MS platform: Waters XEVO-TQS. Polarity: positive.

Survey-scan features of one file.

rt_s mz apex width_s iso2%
552 282.979 3.8e6 31 -
552 149.848 3.7e6 29 -
552 143.191 3.2e6 16 -
552 133.655 2.9e6 8 -
553 163.353 3.7e6 17 -
553 129.686 3.1e6 15 -
553 283.171 3.1e6 17 -
554 121.302 3.4e6 14 -
554 123.670 3.3e6 4 -
554 160.409 3.1e6 14 -
554 134.039 2.9e6 13 -
555 115.989 3.5e6 24 -
555 118.934 3.0e6 5 -
555 96.404 3.0e6 34 -
555 134.103 2.5e6 7 -
556 144.600 3.5e6 12 -
556 149.528 3.5e6 20 -
556 198.812 3.4e6 11 -
556 118.229 3.2e6 10 -
556 191.003 3.2e6 12 -
556 145.240 3.1e6 6 -
557 143.768 3.5e6 5 -
557 140.503 3.2e6 8 -
558 133.079 2.5e6 9 -
559 194.140 2.7e6 9 -
560 177.370 3.9e6 10 -
560 145.176 3.6e6 43 -
560 127.766 3.5e6 37 -
560 115.797 3.4e6 16 -
560 162.265 3.1e6 22 -
560 143.703 2.8e6 12 -
560 193.628 2.6e6 15 -
561 127.638 3.8e6 27 -
561 101.844 3.5e6 7 -
561 226.910 3.4e6 26 -
561 150.232 3.4e6 6 -
561 143.639 2.7e6 7 -
562 97.940 3.8e6 10 -
562 140.695 3.3e6 15 -
562 198.684 3.1e6 19 -
562 98.324 3.0e6 27 -
562 100.052 2.7e6 7 -
563 199.068 3.3e6 10 -
563 129.814 2.3e6 7 -
564 97.556 3.8e6 12 -
564 111.317 3.7e6 37 -
564 104.020 3.4e6 6 -
564 104.084 3.3e6 24 -
566 283.171 3.7e6 20 -
566 282.595 3.5e6 16 -
566 88.019 3.1e6 8 -
566 165.273 3.1e6 12 -
566 256.737 2.7e6 8 -
567 88.147 3.7e6 15 -
567 117.461 3.6e6 7 -
567 149.272 2.7e6 13 -
568 164.249 3.7e6 11 -
568 226.782 3.6e6 13 -
568 98.004 3.5e6 45 -
568 118.870 2.9e6 12 -
568 160.025 2.8e6 7 -
569 60.497 3.3e6 11 -
570 116.181 3.6e6 11 -
570 163.353 3.0e6 7 -
571 282.979 4.0e6 17 -
571 124.054 3.7e6 20 -
571 133.911 3.6e6 23 -
571 115.925 3.5e6 17 -
571 134.167 3.0e6 9 -
572 134.935 3.8e6 6 -
572 144.664 3.7e6 21 -
572 226.974 3.6e6 8 -
572 133.975 3.4e6 12 -
572 121.302 3.4e6 7 -
572 60.561 3.1e6 6 -
572 140.759 2.9e6 10 -
572 227.038 2.8e6 7 -
573 282.851 3.8e6 15 -
573 58.449 3.6e6 4 -
573 101.972 3.4e6 19 -
573 149.592 3.2e6 13 -
573 99.988 3.1e6 21 -
574 198.940 3.7e6 10 -
574 134.743 3.0e6 11 -
575 124.182 3.8e6 15 -
575 142.551 3.6e6 82 -
575 149.976 3.3e6 17 -
576 149.720 3.8e6 9 -
576 124.118 3.6e6 14 -
576 143.639 3.4e6 6 -
576 99.284 2.8e6 7 -
576 132.823 2.8e6 8 -
576 194.012 2.7e6 9 -
576 118.934 2.7e6 12 -
576 172.954 2.5e6 14 -
576 118.742 2.5e6 8 -
576 173.146 2.3e6 9 -
577 162.265 3.3e6 5 -
577 84.755 2.7e6 14 -
578 130.006 3.6e6 5 -
